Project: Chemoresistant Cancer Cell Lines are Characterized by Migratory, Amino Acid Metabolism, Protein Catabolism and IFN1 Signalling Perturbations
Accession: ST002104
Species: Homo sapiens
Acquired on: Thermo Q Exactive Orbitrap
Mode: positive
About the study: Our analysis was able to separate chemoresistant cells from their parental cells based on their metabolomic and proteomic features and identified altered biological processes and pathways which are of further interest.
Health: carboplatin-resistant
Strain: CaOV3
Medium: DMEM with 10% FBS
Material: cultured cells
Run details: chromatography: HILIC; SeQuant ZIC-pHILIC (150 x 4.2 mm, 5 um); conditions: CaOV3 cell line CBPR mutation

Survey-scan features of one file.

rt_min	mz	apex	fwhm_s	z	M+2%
4.83	855.837	9.8e5	15	-	-
4.87	951.041	1.4e6	8	-	-
4.89	178.086	1.6e6	78	-	-
4.89	348.773	1.3e6	29	-	-
4.90	174.076	2.8e6	10	-	-
4.90	349.766	2.8e6	29	-	-
4.90	128.071	2.3e6	20	-	-
4.90	357.088	2.0e6	37	1	-
4.90	95.060	1.1e6	50	-	-
4.90	276.126	9.3e5	17	-	-
4.92	951.154	9.7e5	6	-	-
4.93	144.962	2.3e6	7	-	-
4.93	146.959	9.0e5	10	-	-
4.95	186.124	1.0e6	44	-	-
4.95	147.003	8.8e5	5	-	-
4.99	234.077	3.7e6	66	-	-
4.99	144.970	2.8e6	44	-	-
4.99	146.968	1.3e6	100	-	-
4.99	136.076	1.1e6	69	-	-
5.02	141.114	2.5e6	57	-	-
5.02	772.620	1.3e6	66	-	-
5.02	156.077	1.1e6	56	-	-
5.04	121.966	3.7e6	82	-	-
5.04	144.998	1.8e6	15	-	-
5.04	212.087	1.2e6	11	-	-
5.04	950.705	1.0e6	7	-	-
5.04	146.961	1.0e6	11	-	-
5.04	144.934	9.3e5	9	-	-
5.07	137.071	1.2e6	59	-	-
5.07	212.897	1.1e6	33	-	-
5.07	224.128	8.9e5	58	-	-
5.08	145.003	2.2e6	6	-	-
5.08	144.967	1.9e6	18	-	-
5.08	147.001	1.1e6	8	-	-
5.08	120.102	9.1e5	28	-	-
5.10	104.071	1.7e6	79	-	-
5.13	144.973	2.5e6	34	-	-
5.14	145.979	2.9e6	95	-	-
5.14	144.998	2.1e6	4	-	-
5.14	168.065	1.2e6	15	-	-
5.14	145.028	1.1e6	30	-	-
5.18	132.965	1.4e6	83	-	-
5.18	142.061	8.8e5	18	-	-
5.22	138.066	1.1e6	45	-	-
5.24	112.087	3.1e6	71	-	-
5.24	147.978	2.0e6	85	-	-
5.24	123.964	1.5e6	80	-	-
5.24	146.993	1.3e6	96	-	-
5.25	144.963	4.4e6	5	-	-
5.25	144.998	2.8e6	11	-	-
5.25	145.005	2.5e6	5	-	-
5.25	146.961	1.9e6	5	-	-
5.25	146.996	1.3e6	8	-	-
5.25	642.603	1.2e6	75	-	-
5.25	147.003	1.1e6	5	-	-
5.25	380.164	1.1e6	51	-	-
5.25	233.875	9.4e5	5	-	-
5.25	210.899	9.3e5	43	-	-
5.27	114.095	9.8e5	10	-	-
5.30	144.992	3.2e6	46	-	-
5.30	146.990	1.3e6	37	-	-
5.39	145.001	1.4e6	6	-	-
5.40	144.934	8.9e5	14	-	-
5.42	220.191	4.7e6	23	-	-
5.42	145.026	9.0e5	8	-	-
5.43	144.963	1.8e6	12	-	-
5.43	246.243	1.2e6	59	-	-
5.49	211.108	2.9e6	62	-	-
5.51	151.097	2.4e6	66	-	-
5.51	174.022	8.8e5	30	-	-
5.54	298.097	2.3e6	79	-	-
5.55	180.066	4.0e6	48	-	-
5.55	161.079	1.9e6	60	-	-
5.62	375.098	2.5e6	69	-	-
5.63	144.967	1.5e6	32	-	-
5.65	196.884	1.6e6	102	-	-
5.65	176.038	1.0e6	21	-	-
5.71	236.917	5.2e6	115	-	-
5.71	144.958	1.1e6	16	-	-
5.77	238.915	1.5e6	92	-	-
5.78	144.937	1.0e6	24	-	-
5.78	204.123	9.2e5	12	-	-
5.81	148.043	3.2e6	70	-	-
5.81	144.973	2.3e6	53	-	-
5.83	145.030	9.3e5	24	-	-
5.87	168.123	1.4e6	58	-	-
5.87	144.935	8.8e5	6	-	-
5.89	283.818	4.8e6	119	-	-
5.89	281.820	3.6e6	119	-	-
5.89	327.847	2.7e6	98	-	-
5.89	285.816	2.3e6	94	-	-
5.89	144.998	1.7e6	15	-	-
5.89	412.783	1.7e6	84	-	-
5.89	192.139	9.3e5	68	-	-
5.90	414.781	2.9e6	113	-	-
5.90	370.753	1.4e6	79	-	-
5.90	130.159	9.5e5	78	-	-
5.95	328.842	4.7e6	128	-	-
5.95	145.005	1.5e6	7	-	-
5.95	419.773	8.8e5	64	-	-
